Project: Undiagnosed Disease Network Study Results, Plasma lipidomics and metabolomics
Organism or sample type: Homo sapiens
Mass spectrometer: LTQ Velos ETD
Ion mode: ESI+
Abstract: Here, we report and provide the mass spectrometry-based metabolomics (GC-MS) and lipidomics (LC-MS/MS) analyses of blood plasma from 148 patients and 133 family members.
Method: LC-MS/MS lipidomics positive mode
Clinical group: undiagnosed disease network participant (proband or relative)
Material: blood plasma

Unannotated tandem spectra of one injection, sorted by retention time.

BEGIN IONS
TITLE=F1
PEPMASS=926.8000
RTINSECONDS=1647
909.793 100
908.817 69
652.571 28
578.518 25
626.553 24
653.561 19
627.537 17
577.538 15
579.517 12
604.551 12
576.540 10
651.566 9
625.536 8
603.555 8
628.541 6
575.561 6
605.557 6
602.546 5
891.806 5
629.534 4
END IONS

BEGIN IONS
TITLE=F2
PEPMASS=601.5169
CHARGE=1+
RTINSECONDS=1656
319.268 100
265.226 66
263.238 61
545.501 60
527.468 56
339.304 43
245.242 25
509.471 22
337.255 18
247.272 17
321.273 17
583.511 15
149.111 14
135.116 13
163.125 13
175.133 11
301.323 10
177.166 9
189.141 7
147.110 7
335.246 6
191.129 6
133.067 5
503.437 5
151.126 5
249.149 5
165.131 5
235.172 5
433.399 4
END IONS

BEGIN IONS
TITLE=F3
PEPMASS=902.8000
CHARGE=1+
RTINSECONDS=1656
602.656 100
603.603 76
885.853 58
604.578 40
601.664 36
884.916 34
605.562 25
867.934 8
END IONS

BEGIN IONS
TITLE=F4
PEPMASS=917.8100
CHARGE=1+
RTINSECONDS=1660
899.953 100
647.587 82
309.294 80
661.589 71
637.538 64
613.563 62
601.954 61
635.491 50
310.295 49
642.666 39
900.721 35
858.006 34
885.896 33
650.670 29
651.612 26
634.539 23
600.486 22
575.525 22
341.260 21
614.674 20
854.044 20
645.691 19
639.550 19
783.703 18
818.964 18
626.208 17
580.129 17
617.765 16
620.657 16
549.705 16
674.720 14
859.366 13
578.765 13
901.456 13
577.821 13
559.601 13
END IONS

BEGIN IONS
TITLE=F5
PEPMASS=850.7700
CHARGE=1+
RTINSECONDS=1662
577.552 100
576.590 88
553.546 70
552.560 67
551.552 46
575.591 24
550.538 23
833.783 17
579.527 13
578.561 12
549.600 10
605.593 9
604.655 7
END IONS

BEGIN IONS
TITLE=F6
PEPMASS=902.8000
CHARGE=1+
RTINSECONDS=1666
885.789 100
603.523 60
602.557 53
605.532 31
604.529 30
601.530 28
884.841 21
600.508 13
867.752 12
629.515 7
628.548 6
578.558 4
579.487 4
606.631 4
END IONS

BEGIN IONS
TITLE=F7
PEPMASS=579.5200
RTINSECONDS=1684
265.296 100
266.258 93
239.219 53
240.254 44
248.264 22
247.256 21
314.264 19
322.294 19
504.527 18
313.290 17
135.173 15
321.300 15
149.165 10
151.172 10
137.168 9
123.158 9
267.264 8
165.206 8
163.174 6
221.225 6
136.119 5
121.114 5
166.165 5
222.225 4
152.171 4
150.194 4
END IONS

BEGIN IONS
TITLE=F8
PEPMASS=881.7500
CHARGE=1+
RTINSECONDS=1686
881.741 100
599.475 50
625.509 39
577.484 6
603.497 4
597.510 3
580.501 3
601.497 3
600.376 3
579.512 3
581.526 2
626.516 2
END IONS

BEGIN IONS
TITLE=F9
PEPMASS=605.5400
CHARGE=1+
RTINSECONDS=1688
265.313 100
266.284 76
530.546 28
247.290 25
340.340 22
322.317 19
248.291 19
321.305 17
339.333 16
267.256 13
135.149 11
149.183 11
320.289 9
341.319 9
319.303 9
531.557 8
548.555 8
263.278 7
163.187 7
264.284 6
137.173 5
136.140 5
249.314 4
END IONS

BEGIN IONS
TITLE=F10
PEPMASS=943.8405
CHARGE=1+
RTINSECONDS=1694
926.860 100
925.879 96
644.599 53
643.671 29
646.644 22
602.584 21
883.854 20
908.908 17
601.686 17
589.533 15
630.535 13
645.613 13
655.581 11
621.623 11
629.474 11
587.560 11
656.730 9
647.590 7
622.665 7
590.523 7
599.539 7
883.137 6
885.970 6
687.652 6
603.597 6
616.567 5
604.514 5
659.680 5
620.641 5
658.563 5
925.036 5
641.647 5
618.741 4
588.515 4
END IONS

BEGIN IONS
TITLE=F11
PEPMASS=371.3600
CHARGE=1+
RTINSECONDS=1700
244.204 100
260.240 68
258.231 63
288.295 59
274.260 53
243.232 50
216.187 42
230.175 38
161.148 38
259.277 38
234.236 38
204.180 35
147.136 34
162.133 34
190.149 32
135.126 32
189.144 31
149.120 30
203.189 29
314.281 29
257.223 28
215.167 28
148.114 27
175.168 27
220.224 25
206.214 25
176.161 24
233.227 23
286.283 23
248.219 22
150.151 21
205.214 21
246.229 19
218.182 19
136.134 19
287.297 19
END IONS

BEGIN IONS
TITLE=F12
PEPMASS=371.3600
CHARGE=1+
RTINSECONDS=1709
244.234 100
260.236 64
258.265 61
288.263 58
243.245 50
259.262 49
245.288 48
234.220 46
161.209 45
204.197 45
274.277 44
162.194 42
216.171 41
190.159 40
136.123 38
135.116 36
148.157 36
230.182 36
289.338 36
176.158 33
261.250 31
205.201 31
220.243 31
175.102 29
149.115 29
147.136 28
203.220 27
287.288 27
189.148 26
215.177 26
206.260 26
150.144 25
286.257 25
163.136 24
218.206 23
314.285 22
END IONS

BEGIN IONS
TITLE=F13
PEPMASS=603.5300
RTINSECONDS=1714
603.522 100
265.218 70
339.260 23
321.208 16
247.206 15
529.432 15
319.281 11
135.045 7
263.214 7
149.092 6
341.369 5
163.154 5
547.501 4
165.153 3
151.161 3
END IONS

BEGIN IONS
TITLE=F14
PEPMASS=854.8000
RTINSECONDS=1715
581.527 100
580.578 88
553.493 56
552.514 56
579.533 24
551.521 18
END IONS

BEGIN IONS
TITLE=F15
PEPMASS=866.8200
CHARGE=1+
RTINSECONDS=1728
593.573 100
565.525 92
579.587 65
551.531 21
607.614 13
585.592 7
537.539 5
611.576 5
563.608 4
END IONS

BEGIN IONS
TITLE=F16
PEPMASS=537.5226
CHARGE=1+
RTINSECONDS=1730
281.208 100
225.216 35
297.275 35
263.240 31
155.140 21
141.144 21
169.151 20
127.167 14
183.136 9
519.437 9
520.339 9
113.100 8
299.267 7
257.320 7
123.151 6
282.288 6
137.129 6
151.145 5
165.167 4
END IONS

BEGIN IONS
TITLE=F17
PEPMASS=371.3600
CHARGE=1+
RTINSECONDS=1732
244.209 100
258.254 69
260.231 64
288.278 55
274.264 51
243.214 51
216.183 46
147.133 38
161.131 38
230.195 38
234.204 37
190.181 33
204.179 32
175.170 32
259.242 31
135.141 30
162.160 30
149.154 30
215.169 29
176.188 28
257.253 28
203.185 27
220.226 25
189.151 25
233.211 25
148.149 24
314.293 24
273.270 23
206.215 22
136.138 20
163.180 20
202.222 19
150.151 18
286.239 18
218.229 18
205.175 18
END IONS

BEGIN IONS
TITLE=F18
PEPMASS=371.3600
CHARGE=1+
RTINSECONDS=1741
244.238 100
258.254 69
260.243 69
288.276 63
274.263 49
243.211 47
234.258 44
162.138 42
161.135 42
204.216 40
216.190 39
135.119 39
259.272 37
230.217 36
176.166 35
189.197 35
149.135 35
190.184 35
245.206 35
147.133 33
215.209 32
203.153 32
220.216 31
257.256 29
175.154 27
150.163 27
205.215 26
217.212 26
248.260 25
206.176 25
219.253 25
314.319 24
136.128 24
148.108 24
261.277 22
163.136 21
END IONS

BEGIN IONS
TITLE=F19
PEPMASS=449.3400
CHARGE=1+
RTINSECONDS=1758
290.149 100
291.221 94
141.101 78
142.187 66
292.894 58
393.034 57
289.098 50
431.333 48
389.215 34
143.188 25
309.218 25
308.298 25
394.046 20
432.423 16
389.990 14
318.912 11
299.239 10
335.337 10
405.251 9
349.192 8
301.177 7
414.201 7
150.162 7
149.115 6
374.051 6
277.185 6
231.951 6
155.181 6
369.400 6
307.139 6
413.174 5
261.145 5
314.751 5
440.808 5
239.233 5
364.058 5
END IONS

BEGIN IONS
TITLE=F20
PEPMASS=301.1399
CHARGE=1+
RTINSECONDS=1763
245.140 100
240.908 41
189.135 35
211.016 11
283.343 9
265.188 7
240.043 5
168.123 5
END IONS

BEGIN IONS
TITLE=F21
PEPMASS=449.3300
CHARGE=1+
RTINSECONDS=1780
291.160 100
290.183 78
141.122 67
142.087 66
431.305 48
393.089 38
293.037 31
308.236 27
309.188 26
99.105 26
391.112 26
389.103 23
432.336 19
373.018 18
337.144 14
392.250 12
349.004 11
361.278 10
348.099 10
389.935 8
381.413 8
251.186 8
306.176 8
319.079 7
150.056 7
375.298 6
347.256 6
351.030 6
294.124 6
323.295 6
151.073 5
412.715 5
307.214 5
318.020 5
309.963 5
440.324 4
END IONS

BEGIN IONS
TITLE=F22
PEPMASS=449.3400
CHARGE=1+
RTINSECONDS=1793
393.120 100
141.125 74
431.234 73
291.114 70
290.226 66
142.136 49
289.049 40
292.990 35
389.349 31
143.133 27
394.114 24
308.346 23
291.957 21
391.120 21
413.266 18
433.263 16
318.014 13
432.468 13
318.976 12
349.198 11
243.833 8
406.858 8
403.389 8
392.079 7
320.091 7
310.262 7
245.077 6
346.422 6
303.824 6
350.018 6
193.077 6
355.420 5
331.224 5
364.175 5
149.027 5
440.966 5
END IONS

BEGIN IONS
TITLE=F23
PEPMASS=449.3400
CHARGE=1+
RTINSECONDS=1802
289.047 100
307.057 60
232.984 52
250.995 38
293.005 30
150.026 30
288.044 30
149.024 29
231.982 28
318.985 21
249.994 17
169.967 15
311.018 13
184.806 10
352.900 9
139.925 9
236.062 9
125.957 8
END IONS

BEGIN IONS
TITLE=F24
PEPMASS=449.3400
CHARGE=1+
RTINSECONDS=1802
290.179 100
291.240 73
431.501 38
289.241 37
389.215 31
293.024 27
393.148 26
309.236 25
308.206 19
292.127 18
143.184 17
392.050 16
432.476 14
430.786 13
413.271 13
307.226 11
319.094 10
331.192 10
333.178 10
391.241 10
405.040 8
165.023 7
342.231 7
294.038 6
380.934 6
250.239 6
337.316 6
394.254 6
411.314 6
164.151 6
301.299 5
343.044 5
309.932 5
312.198 5
349.065 5
433.376 5
END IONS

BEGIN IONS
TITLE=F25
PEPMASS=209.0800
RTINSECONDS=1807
148.978 100
191.049 74
166.993 48
END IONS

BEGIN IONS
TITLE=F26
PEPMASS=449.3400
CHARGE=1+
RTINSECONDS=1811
289.046 100
307.057 57
232.983 43
149.023 30
250.994 29
318.982 28
293.005 28
231.982 25
288.044 25
306.054 20
249.993 17
150.026 17
290.045 13
311.019 10
310.017 9
340.265 9
178.920 9
320.146 9
117.984 9
180.845 8
416.203 8
441.477 7
END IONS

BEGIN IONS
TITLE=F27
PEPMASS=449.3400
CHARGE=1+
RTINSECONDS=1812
291.215 100
393.115 71
142.169 65
289.155 63
290.235 63
431.332 61
391.163 49
293.013 38
309.253 36
389.094 35
143.177 22
318.959 19
432.317 18
392.006 17
390.133 17
367.172 17
292.081 14
328.912 14
308.365 13
394.199 13
333.141 12
365.071 10
337.145 10
433.158 10
245.056 9
361.189 8
301.285 8
413.312 8
353.124 7
331.073 7
345.286 7
349.177 7
405.157 7
133.002 6
227.016 6
261.285 6
END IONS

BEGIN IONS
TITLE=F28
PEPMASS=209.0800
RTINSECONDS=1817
149.028 100
191.016 79
166.998 51
END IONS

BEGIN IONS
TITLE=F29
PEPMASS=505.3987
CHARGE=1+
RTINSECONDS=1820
487.539 100
496.887 86
447.136 64
445.122 58
488.513 53
386.823 37
446.145 30
252.937 27
389.044 22
423.170 20
428.878 19
431.307 18
486.897 17
329.098 15
469.223 14
267.065 14
402.767 13
266.317 12
372.988 12
379.242 11
385.136 11
175.207 11
447.972 10
459.282 10
463.018 8
369.265 8
427.446 8
364.938 7
477.387 7
460.512 7
265.270 7
366.996 7
390.209 7
357.046 6
417.098 6
409.055 6
END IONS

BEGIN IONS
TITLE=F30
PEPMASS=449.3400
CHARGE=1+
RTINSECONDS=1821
289.046 100
307.058 63
232.984 46
149.023 41
231.981 33
250.994 30
288.044 26
293.005 26
150.027 24
249.994 21
306.054 20
318.983 16
291.999 14
290.010 10
303.261 9
204.915 9
285.090 9
192.032 9
322.269 8
347.032 8
END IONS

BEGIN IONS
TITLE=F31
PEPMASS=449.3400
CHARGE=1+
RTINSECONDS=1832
289.046 100
232.983 48
307.058 43
288.043 32
293.004 29
231.981 28
318.985 28
250.993 26
149.023 22
249.992 19
150.027 19
306.056 15
292.003 12
311.012 12
170.967 9
170.992 9
244.819 9
317.981 9
334.200 9
389.416 9
116.841 8
111.929 8
255.010 8
END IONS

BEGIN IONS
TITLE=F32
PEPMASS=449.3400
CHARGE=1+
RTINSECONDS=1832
291.166 100
141.143 70
142.135 69
290.276 64
393.108 48
289.141 45
390.863 33
431.329 32
391.769 30
293.109 30
309.213 26
308.104 24
349.249 21
389.218 19
291.896 18
432.292 17
403.441 15
319.015 13
100.077 12
405.172 11
366.949 11
311.005 10
407.169 8
394.132 8
301.197 8
310.033 7
307.375 7
373.073 6
249.256 6
315.167 6
369.332 6
407.980 6
447.228 5
337.209 5
361.364 5
259.242 5
END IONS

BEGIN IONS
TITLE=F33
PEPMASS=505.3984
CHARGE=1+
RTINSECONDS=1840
505.405 100
487.446 83
488.468 51
447.218 47
496.824 42
445.223 37
469.560 21
253.106 18
389.121 18
446.326 17
365.205 15
423.081 15
386.856 15
448.107 13
431.173 13
411.352 13
486.479 10
443.530 9
237.272 8
329.304 8
389.945 7
306.858 7
379.323 7
419.958 7
421.170 7
323.917 7
255.305 7
363.234 6
470.370 6
175.195 6
451.146 6
335.092 6
476.532 5
425.226 5
331.234 5
489.257 5
END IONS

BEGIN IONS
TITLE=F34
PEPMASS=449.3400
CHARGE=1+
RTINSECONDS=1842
289.046 100
307.056 52
232.983 50
231.981 42
249.993 37
250.994 37
293.005 37
149.024 31
288.046 29
150.027 27
318.984 25
306.056 22
311.012 20
292.001 13
401.743 12
169.965 11
203.136 11
254.259 10
99.952 9
END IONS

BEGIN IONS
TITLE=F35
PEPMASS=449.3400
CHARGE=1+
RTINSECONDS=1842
449.337 100
290.168 77
393.052 66
291.199 65
141.123 61
431.384 54
142.170 45
309.228 36
289.276 35
390.972 32
389.298 29
293.089 17
301.198 16
392.027 15
292.121 15
319.077 13
432.850 12
99.094 12
348.836 10
431.985 10
394.189 9
417.409 9
307.226 9
413.000 8
309.963 7
215.260 7
364.098 7
149.055 7
143.153 7
405.085 7
337.290 6
441.491 6
288.268 5
331.087 5
411.312 5
320.049 5
END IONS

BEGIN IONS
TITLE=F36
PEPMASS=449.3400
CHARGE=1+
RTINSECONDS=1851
289.046 100
307.056 48
232.983 48
250.993 27
231.982 27
149.023 25
318.985 25
150.027 24
293.005 24
288.044 23
249.992 20
311.018 15
169.966 14
306.058 14
426.803 10
319.988 10
290.052 10
107.091 9
214.197 9
204.082 8
170.967 8
101.916 7
END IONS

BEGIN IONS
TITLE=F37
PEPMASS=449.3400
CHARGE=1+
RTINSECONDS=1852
291.197 100
290.191 74
141.177 67
431.277 59
142.122 54
289.136 50
393.117 48
85.111 30
309.250 29
391.005 29
292.991 26
99.105 22
389.698 18
292.084 17
337.265 15
392.284 15
440.928 15
333.154 14
413.211 13
394.175 13
288.346 13
432.209 10
149.162 10
308.221 10
307.282 9
373.133 9
404.477 9
334.008 8
408.134 8
388.810 8
417.405 8
294.044 7
318.769 7
221.084 6
301.216 6
317.260 6
END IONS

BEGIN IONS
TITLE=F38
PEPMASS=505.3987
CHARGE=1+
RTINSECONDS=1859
505.404 100
487.290 84
447.065 53
445.178 43
488.322 26
497.137 24
253.064 23
387.038 21
445.946 18
266.222 10
463.223 10
461.311 10
423.168 9
431.163 9
459.222 9
395.244 8
357.205 8
436.954 8
443.234 8
268.913 8
496.298 8
469.117 8
420.028 7
349.265 7
393.108 7
249.145 6
333.241 6
448.079 6
267.309 6
329.321 6
283.070 6
478.480 5
364.967 5
335.300 5
389.282 5
379.234 5
END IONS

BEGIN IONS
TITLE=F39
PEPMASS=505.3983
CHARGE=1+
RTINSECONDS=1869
505.405 100
487.345 67
447.046 43
488.272 31
386.840 29
445.253 28
497.420 24
496.717 20
469.333 15
385.025 13
460.528 13
486.462 13
461.497 12
365.799 12
329.263 11
389.120 10
446.239 10
355.122 10
252.934 9
463.389 9
417.221 8
266.057 8
478.479 7
332.146 7
420.145 7
418.867 7
174.064 7
447.912 6
280.879 6
431.284 6
422.918 5
259.162 5
492.009 5
427.694 5
375.324 5
365.128 5
END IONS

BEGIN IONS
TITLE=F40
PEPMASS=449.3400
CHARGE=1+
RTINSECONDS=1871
289.046 100
307.057 60
232.984 43
250.994 30
149.023 28
231.981 27
293.006 26
288.045 22
249.993 21
150.026 20
318.985 17
169.966 17
306.055 15
311.012 14
151.028 14
336.995 14
292.003 13
170.966 11
381.107 10
140.067 10
323.374 9
285.045 9
248.041 9
265.240 9
168.844 9
309.216 8
355.777 8
229.230 8
END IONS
